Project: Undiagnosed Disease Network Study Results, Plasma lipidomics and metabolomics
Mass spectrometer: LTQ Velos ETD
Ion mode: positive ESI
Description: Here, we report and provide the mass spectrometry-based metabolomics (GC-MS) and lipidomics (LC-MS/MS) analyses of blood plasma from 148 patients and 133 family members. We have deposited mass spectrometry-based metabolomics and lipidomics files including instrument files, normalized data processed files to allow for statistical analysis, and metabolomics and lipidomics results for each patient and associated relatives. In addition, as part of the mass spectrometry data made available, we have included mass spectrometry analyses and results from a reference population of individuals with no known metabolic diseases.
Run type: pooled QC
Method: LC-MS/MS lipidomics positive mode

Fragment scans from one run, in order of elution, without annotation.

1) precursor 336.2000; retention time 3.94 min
Peak m/z | Abundance [%]
318.2263 | 100
319.2477 | 80
276.2708 | 20
301.2170 | 16
290.2432 | 15
97.1276 | 15
300.2964 | 14
285.1955 | 13
115.0872 | 13
278.2534 | 11
99.1213 | 11
123.1343 | 9
189.2284 | 9
248.1721 | 8
131.1378 | 8
222.2596 | 8
194.1186 | 8
233.1854 | 8
111.1412 | 7
192.8866 | 7
181.1331 | 7
274.2729 | 7

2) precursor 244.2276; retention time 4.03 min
Peak m/z | Abundance [%]
244.2250 | 100
100.0609 | 96
226.2483 | 71
227.1441 | 29
104.1230 | 4

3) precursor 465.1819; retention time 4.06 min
Peak m/z | Abundance [%]
433.1357 | 100
409.1253 | 84
387.2029 | 63
447.2974 | 5

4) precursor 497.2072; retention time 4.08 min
Peak m/z | Abundance [%]
419.2230 | 100
465.1849 | 54
401.2298 | 42
479.1807 | 27
447.1662 | 21
197.0723 | 12
441.1345 | 4

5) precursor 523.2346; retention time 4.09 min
Peak m/z | Abundance [%]
465.2278 | 100
505.3710 | 66
504.4919 | 31
463.3370 | 31
393.2400 | 24
487.3086 | 18
477.4210 | 15
409.3044 | 14
506.4027 | 14
491.2976 | 13
293.0583 | 13
435.4143 | 13
363.2070 | 12
337.1475 | 11
309.2244 | 11
447.3795 | 10
279.2476 | 9
351.3275 | 9
265.1953 | 9
365.1933 | 9
421.3061 | 8
425.1810 | 8

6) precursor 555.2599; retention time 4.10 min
Peak m/z | Abundance [%]
123.0418 | 100
423.0034 | 62
401.2096 | 50
419.2191 | 46
197.0582 | 45
237.1104 | 45
137.0575 | 38
245.0938 | 37
181.0842 | 35
301.1577 | 35
499.0315 | 34
239.0464 | 31
195.1000 | 30
209.0788 | 29
267.1226 | 24
253.1056 | 24
311.1474 | 22
193.0842 | 21
497.2083 | 20
133.0861 | 20
251.1259 | 18
121.0622 | 18

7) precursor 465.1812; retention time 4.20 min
Peak m/z | Abundance [%]
433.1943 | 100
409.1588 | 73
387.2379 | 65

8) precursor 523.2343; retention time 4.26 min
Peak m/z | Abundance [%]
465.2596 | 100
505.3810 | 22
463.2578 | 13
504.3271 | 13
435.3167 | 7
293.2755 | 6
279.2870 | 6
491.5224 | 6
409.2354 | 5
393.3585 | 5
305.1599 | 5
365.2903 | 5
407.2625 | 4
235.2762 | 4
506.2950 | 4
263.1928 | 4
487.4490 | 4
447.3624 | 4
323.2500 | 4

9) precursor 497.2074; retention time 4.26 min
Peak m/z | Abundance [%]
419.2731 | 100
465.2444 | 55
401.2766 | 44
479.2505 | 27
447.2229 | 22
197.0877 | 12
440.2035 | 8
441.1924 | 6

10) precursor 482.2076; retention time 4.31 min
Peak m/z | Abundance [%]
465.2335 | 100
464.5302 | 15
463.3127 | 5

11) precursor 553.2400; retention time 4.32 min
Peak m/z | Abundance [%]
495.1923 | 100
553.2444 | 37
439.1283 | 24
123.0419 | 21
209.0786 | 14
237.1110 | 14
309.1661 | 10
193.0831 | 10
293.1375 | 9
307.1492 | 9
309.1301 | 9
267.1154 | 9
195.1005 | 8
251.1268 | 8
123.0805 | 8
253.1038 | 8
181.0849 | 7
325.1615 | 7
137.0964 | 7
423.2186 | 7
261.7892 | 6
221.9341 | 6

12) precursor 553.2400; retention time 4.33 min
Peak m/z | Abundance [%]
495.2369 | 100
535.4346 | 15
465.2130 | 12
423.2196 | 8
466.2081 | 8
534.6995 | 6
493.4114 | 5

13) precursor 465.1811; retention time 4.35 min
Peak m/z | Abundance [%]
433.2000 | 100
409.1389 | 75
387.2372 | 61

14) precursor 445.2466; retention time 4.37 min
Peak m/z | Abundance [%]
427.3038 | 100
428.2544 | 69
429.1390 | 43
436.9252 | 24
399.3203 | 21
409.3628 | 20
385.2199 | 17
357.1887 | 16
426.3747 | 14
313.2541 | 12
410.3018 | 12
255.1848 | 11
305.2881 | 10
341.2081 | 10
269.2375 | 10
325.3925 | 9
389.2296 | 9
347.0115 | 9
299.1939 | 7
253.2621 | 7
387.2656 | 7
371.2906 | 6

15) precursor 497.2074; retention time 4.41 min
Peak m/z | Abundance [%]
419.2209 | 100
465.1505 | 56
401.2263 | 44
479.2168 | 27
447.1741 | 23
197.0756 | 13
440.1804 | 9
441.1769 | 6

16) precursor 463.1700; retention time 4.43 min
Peak m/z | Abundance [%]
407.1031 | 100
463.1655 | 30
351.0405 | 17
275.0090 | 10

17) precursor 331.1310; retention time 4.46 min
Peak m/z | Abundance [%]
275.0551 | 100
174.9942 | 66
231.0733 | 40
313.1709 | 11
83.0440 | 10
227.0024 | 10
180.9997 | 7

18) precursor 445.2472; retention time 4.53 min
Peak m/z | Abundance [%]
427.2924 | 100
428.3267 | 62
429.2309 | 39
313.3074 | 32
399.4171 | 32
409.4060 | 28
410.2791 | 24
123.0748 | 18
385.3265 | 16
347.1030 | 14
341.2812 | 14
401.1607 | 13
253.1273 | 13
325.3268 | 13
381.2759 | 12
242.2825 | 12
387.0914 | 12
137.0885 | 12
357.0152 | 12
269.3031 | 12
237.2440 | 10
400.3827 | 10

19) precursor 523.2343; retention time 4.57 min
Peak m/z | Abundance [%]
465.1916 | 100
504.8145 | 18
505.4520 | 12
463.2285 | 10
323.1406 | 7
506.2621 | 6
491.4093 | 6
293.2269 | 6
237.1895 | 5

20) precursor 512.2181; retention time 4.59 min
Peak m/z | Abundance [%]
495.2562 | 100
467.2220 | 20
494.3801 | 16
466.2259 | 11
503.1659 | 6
493.5244 | 5

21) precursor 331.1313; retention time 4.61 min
Peak m/z | Abundance [%]
275.1057 | 100
175.0687 | 66
231.0772 | 44
83.0999 | 10
227.1665 | 8
313.1560 | 7
181.1503 | 7
101.1072 | 5

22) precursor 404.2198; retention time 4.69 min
Peak m/z | Abundance [%]
387.2141 | 100
369.2610 | 20
385.7499 | 13
330.2706 | 7
341.2728 | 7
157.1579 | 5
99.0351 | 5

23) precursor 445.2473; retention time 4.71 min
Peak m/z | Abundance [%]
427.4382 | 100
428.4515 | 32
385.2717 | 24
429.2348 | 23
157.9609 | 18
409.3707 | 16
399.3573 | 15
387.3532 | 12
315.2830 | 12
343.3560 | 11
436.8166 | 11
275.1124 | 10
207.2596 | 10
313.2278 | 10
240.2733 | 10
341.3004 | 9
257.2708 | 8
255.1923 | 8
369.0363 | 8
253.1225 | 7
339.3655 | 7
297.0125 | 7

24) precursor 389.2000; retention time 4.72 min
Peak m/z | Abundance [%]
333.1371 | 100
389.1992 | 41
332.1349 | 30

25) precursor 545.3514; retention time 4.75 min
Peak m/z | Abundance [%]
527.1582 | 100
528.2668 | 68
510.3573 | 36
485.1018 | 31
415.2128 | 26
487.1575 | 24
423.3581 | 20
509.3111 | 14
338.8670 | 13
513.2321 | 12
457.2587 | 12
413.2343 | 12
371.0571 | 11
357.1771 | 11
195.0425 | 11
327.2989 | 10
500.4835 | 10
501.2726 | 10
341.2024 | 9
372.1848 | 9
425.2909 | 9
197.1172 | 9

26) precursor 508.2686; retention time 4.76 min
Peak m/z | Abundance [%]
122.0652 | 100
490.3200 | 39
491.2423 | 35
489.3580 | 27
453.0617 | 11
473.4177 | 11
448.2670 | 11
433.0031 | 10
447.4303 | 9
445.5345 | 8
378.2374 | 8
377.1364 | 8
157.0624 | 8
419.2335 | 7
463.3521 | 7
122.9934 | 7
449.2702 | 6
393.1452 | 6
457.1644 | 6
420.4039 | 6
321.2583 | 5
350.2071 | 5

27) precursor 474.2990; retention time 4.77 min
Peak m/z | Abundance [%]
457.2306 | 100
439.2151 | 35
456.3963 | 29
387.2572 | 13
455.2541 | 11
429.3655 | 10
397.2368 | 9
123.1314 | 8
411.1310 | 8
414.0524 | 7
423.2583 | 6
255.1998 | 6
465.6874 | 5
169.1231 | 5
438.2545 | 5
137.0500 | 5
399.2468 | 5
437.4279 | 5
428.4515 | 4
157.0027 | 4
109.0300 | 4
227.1343 | 4

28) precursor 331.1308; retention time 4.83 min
Peak m/z | Abundance [%]
275.0427 | 100
313.1630 | 94
174.9987 | 71
231.0491 | 48
314.0954 | 31
271.2495 | 15
252.9193 | 14
181.0474 | 12
227.0251 | 11
255.0361 | 10
83.0845 | 10
285.2104 | 9
303.2742 | 9
203.2134 | 9
312.1965 | 8
113.0600 | 7
295.0300 | 6
101.0724 | 6
267.1531 | 6
270.2269 | 5
289.2144 | 5
273.1627 | 5

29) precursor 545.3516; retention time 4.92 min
Peak m/z | Abundance [%]
423.3845 | 100
527.4976 | 37
528.4293 | 29
391.4037 | 28
487.3333 | 15
510.3807 | 13
485.3584 | 11
526.5828 | 10
415.2513 | 9
513.5155 | 8
509.3289 | 7
455.4256 | 7
357.2970 | 6
445.4180 | 6
355.3245 | 6
319.1886 | 5
499.6534 | 5
486.7029 | 5
227.1355 | 5
229.1502 | 5
327.1359 | 5
443.3671 | 5

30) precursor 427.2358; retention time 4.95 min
Peak m/z | Abundance [%]
409.2191 | 100
315.2933 | 81
297.1129 | 55
185.1573 | 44
367.1929 | 39
295.0620 | 24
339.0797 | 20
410.2858 | 19
381.2725 | 19
391.2616 | 18
203.0759 | 17
123.0068 | 15
267.0853 | 14
183.0230 | 13
408.4448 | 13
353.2271 | 13
239.1810 | 13
369.2000 | 12
313.1963 | 12
253.1346 | 11
237.0901 | 11
223.0728 | 10

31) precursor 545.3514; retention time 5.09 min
Peak m/z | Abundance [%]
527.2983 | 100
528.3841 | 47
510.3211 | 31
391.4578 | 23
485.4174 | 23
487.3281 | 21
415.3335 | 19
489.2997 | 16
457.4072 | 15
229.2741 | 14
387.4574 | 14
509.4600 | 13
478.7358 | 13
501.3527 | 13
427.2791 | 11
468.7389 | 11
469.4968 | 11
293.1668 | 10
399.2334 | 10
300.3288 | 10
224.9874 | 9
433.1860 | 9

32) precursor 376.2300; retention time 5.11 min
Peak m/z | Abundance [%]
320.0951 | 100
319.1104 | 53
359.1428 | 50
157.0950 | 26
99.0438 | 19
341.1049 | 18
358.2354 | 11
97.0546 | 6

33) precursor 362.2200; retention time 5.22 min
Peak m/z | Abundance [%]
345.1679 | 100
344.3173 | 32
99.0305 | 19
157.1125 | 14
113.0167 | 14
97.0391 | 11
111.1255 | 9
101.0496 | 8
343.3478 | 8
317.2886 | 7
327.2785 | 7
302.2063 | 6
115.0851 | 6
295.2266 | 6
299.1943 | 6
181.0388 | 5
109.0758 | 5
232.2241 | 4
169.2012 | 4

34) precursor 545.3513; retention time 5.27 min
Peak m/z | Abundance [%]
536.2045 | 100
527.1490 | 23
537.0189 | 21
528.3044 | 16
321.9514 | 13
510.2767 | 8
485.1624 | 7
466.3370 | 5
343.9468 | 5
366.2829 | 5
415.3325 | 5
486.2134 | 4

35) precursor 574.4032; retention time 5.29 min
Peak m/z | Abundance [%]
557.3905 | 100
556.6570 | 54
539.3418 | 53
555.5765 | 18
497.4096 | 16
521.4423 | 10
511.4085 | 10
565.3311 | 9
311.2288 | 8
538.4653 | 8
514.1799 | 8
516.3387 | 8
401.2957 | 7
515.1891 | 7
523.5150 | 7
411.2344 | 7
443.5440 | 7
529.4680 | 6
517.4569 | 6
518.4156 | 6
169.1279 | 6
255.2963 | 6

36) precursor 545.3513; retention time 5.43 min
Peak m/z | Abundance [%]
527.3993 | 100
528.3370 | 55
510.4136 | 46
509.4422 | 33
535.8858 | 32
536.6635 | 25
526.7491 | 25
487.4059 | 21
457.3210 | 17
513.5312 | 16
415.4885 | 15
498.1752 | 14
301.2252 | 13
425.4279 | 13
262.8667 | 12
313.2409 | 12
375.2860 | 12
344.6837 | 11
257.0925 | 11
389.0201 | 10
485.4228 | 10
327.1275 | 10

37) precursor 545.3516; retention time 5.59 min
Peak m/z | Abundance [%]
273.2862 | 100
272.2574 | 100
274.2920 | 15
527.4433 | 5

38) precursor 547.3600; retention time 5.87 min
Peak m/z | Abundance [%]
530.3683 | 100
529.4023 | 82
511.3530 | 57
538.2032 | 50
512.3560 | 43
417.2177 | 13
418.2858 | 11
539.0182 | 11
528.5739 | 10
475.2535 | 10
459.2878 | 6
487.3574 | 6
471.4070 | 5
488.3518 | 4
489.3990 | 4

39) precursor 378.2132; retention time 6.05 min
Peak m/z | Abundance [%]
322.1257 | 100
361.1251 | 71
360.2167 | 67
321.2216 | 67
99.1054 | 52
115.0945 | 31
157.1193 | 30
123.0849 | 23
141.1163 | 19
318.1216 | 19
111.1021 | 19
97.0458 | 18
343.3048 | 18
320.1765 | 17
248.2119 | 17
113.0111 | 17
359.3106 | 15
342.3413 | 13
155.0593 | 13
142.1890 | 13
101.0867 | 11
290.2792 | 11

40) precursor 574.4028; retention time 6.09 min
Peak m/z | Abundance [%]
557.3080 | 100
539.4369 | 52
481.2254 | 28
556.4432 | 26
487.4891 | 24
555.4857 | 16
444.3684 | 15
486.6628 | 14
538.6901 | 13
511.4447 | 10
169.1192 | 10
401.4039 | 10
367.2397 | 10
529.6259 | 9
279.2404 | 9
452.8692 | 8
530.4815 | 8
497.3253 | 7
139.0389 | 7
427.4039 | 7
488.4703 | 7
525.6562 | 7

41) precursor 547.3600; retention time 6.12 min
Peak m/z | Abundance [%]
529.3922 | 100
530.3665 | 79
487.3154 | 37
488.4415 | 22
417.3055 | 22
363.3049 | 16
511.1561 | 15
528.6906 | 13
431.3444 | 12
452.3571 | 12
445.4830 | 11
489.3964 | 11
321.2676 | 10
433.2795 | 9
512.3752 | 9
451.1505 | 8
459.3672 | 8
353.4158 | 8
515.2745 | 7
385.1902 | 7
537.8784 | 7
345.3276 | 7

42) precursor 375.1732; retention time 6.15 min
Peak m/z | Abundance [%]
319.1105 | 100
375.1733 | 60
263.0477 | 45

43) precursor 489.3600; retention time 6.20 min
Peak m/z | Abundance [%]
472.3485 | 100
433.2382 | 18
471.5684 | 12
432.2602 | 5

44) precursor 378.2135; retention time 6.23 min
Peak m/z | Abundance [%]
361.2365 | 100
360.2600 | 93
157.1495 | 58
115.1268 | 41
97.0982 | 39
248.2501 | 37
113.0797 | 33
359.3466 | 28
141.1588 | 28
101.0503 | 26
343.2769 | 19
123.1070 | 18
111.0679 | 17
318.2408 | 17
109.1114 | 16
231.1949 | 14
137.1562 | 12
320.2561 | 12
155.1462 | 11
159.1176 | 11
139.1682 | 10
85.0366 | 10

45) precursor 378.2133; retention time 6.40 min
Peak m/z | Abundance [%]
360.3375 | 100
361.2895 | 87
99.0657 | 56
157.1635 | 52
97.0974 | 51
113.0017 | 41
123.1301 | 40
359.3074 | 36
115.0923 | 36
141.1449 | 34
111.1128 | 34
248.0958 | 31
343.1610 | 27
95.0679 | 26
318.2226 | 25
101.1046 | 21
109.0951 | 18
342.2831 | 17
320.3407 | 16
159.0721 | 15
142.1101 | 14
333.2409 | 13

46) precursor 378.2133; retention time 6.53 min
Peak m/z | Abundance [%]
360.3431 | 100
361.2711 | 62
115.0834 | 55
99.0902 | 50
97.0995 | 42
113.0685 | 34
359.3616 | 32
248.1788 | 28
157.1422 | 27
343.2056 | 22
141.1668 | 19
318.3114 | 18
111.1139 | 17
101.1011 | 16
109.0899 | 16
231.1755 | 15
342.3640 | 12
85.0971 | 12
290.2896 | 11
301.1133 | 10
171.0079 | 10
333.3504 | 9

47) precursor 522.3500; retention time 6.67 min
Peak m/z | Abundance [%]
184.0739 | 100
185.0776 | 36
186.0782 | 26

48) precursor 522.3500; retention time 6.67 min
Peak m/z | Abundance [%]
504.3687 | 100
184.0801 | 93
185.0582 | 38
503.4223 | 31
186.0612 | 25

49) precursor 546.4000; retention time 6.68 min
Peak m/z | Abundance [%]
184.0741 | 100
104.1072 | 38
185.0777 | 28
186.0784 | 11
105.1105 | 10
527.3347 | 9
528.3370 | 6

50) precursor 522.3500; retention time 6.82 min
Peak m/z | Abundance [%]
184.0739 | 100
104.1071 | 40
185.0775 | 36
186.0782 | 23
522.3470 | 16
105.1104 | 13
504.3373 | 9

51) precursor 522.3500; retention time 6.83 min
Peak m/z | Abundance [%]
504.4096 | 100
503.4517 | 88
184.0883 | 36
185.0966 | 14
186.0673 | 6
502.4893 | 5

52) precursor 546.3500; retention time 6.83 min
Peak m/z | Abundance [%]
184.0739 | 100
104.1071 | 41
185.0775 | 33
186.0783 | 21
546.3467 | 17
105.1104 | 13
528.3368 | 8

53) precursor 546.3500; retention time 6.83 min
Peak m/z | Abundance [%]
528.3752 | 100
527.4072 | 79
529.3661 | 49
184.0479 | 32
185.0643 | 9
526.5002 | 5
186.0562 | 5

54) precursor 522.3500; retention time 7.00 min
Peak m/z | Abundance [%]
184.0739 | 100
104.1071 | 39
185.0774 | 37
186.0782 | 25
522.3484 | 25
105.1104 | 13
461.2049 | 12
504.3375 | 10

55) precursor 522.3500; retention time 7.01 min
Peak m/z | Abundance [%]
504.3510 | 100
184.0578 | 18
503.4226 | 17
461.3180 | 7
185.0650 | 7
186.0953 | 5

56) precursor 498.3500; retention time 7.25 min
Peak m/z | Abundance [%]
184.0740 | 100
185.0776 | 38
186.0783 | 27
104.1072 | 5

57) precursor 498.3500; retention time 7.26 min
Peak m/z | Abundance [%]
184.0650 | 100
479.3412 | 85
480.3484 | 75
185.0529 | 35
186.0511 | 17
478.4605 | 4

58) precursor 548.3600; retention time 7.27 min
Peak m/z | Abundance [%]
529.4102 | 100
530.3965 | 38
184.0770 | 25
185.0850 | 7

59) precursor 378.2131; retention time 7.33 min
Peak m/z | Abundance [%]
361.2993 | 100
360.2850 | 89
157.0796 | 48
99.1080 | 47
359.2724 | 37
97.1199 | 32
115.0328 | 30
113.1122 | 28
123.0485 | 25
141.0466 | 25
248.1651 | 23
318.3078 | 23
111.0469 | 18
195.2085 | 18
343.1908 | 15
95.0976 | 15
101.0762 | 13
290.1411 | 11
169.2095 | 10
336.0406 | 10
109.1040 | 10
315.3539 | 9

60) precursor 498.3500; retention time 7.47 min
Peak m/z | Abundance [%]
184.0740 | 100
104.1072 | 39
185.0776 | 34
186.0783 | 17
498.3474 | 15
105.1104 | 12
480.3357 | 6
479.3336 | 6
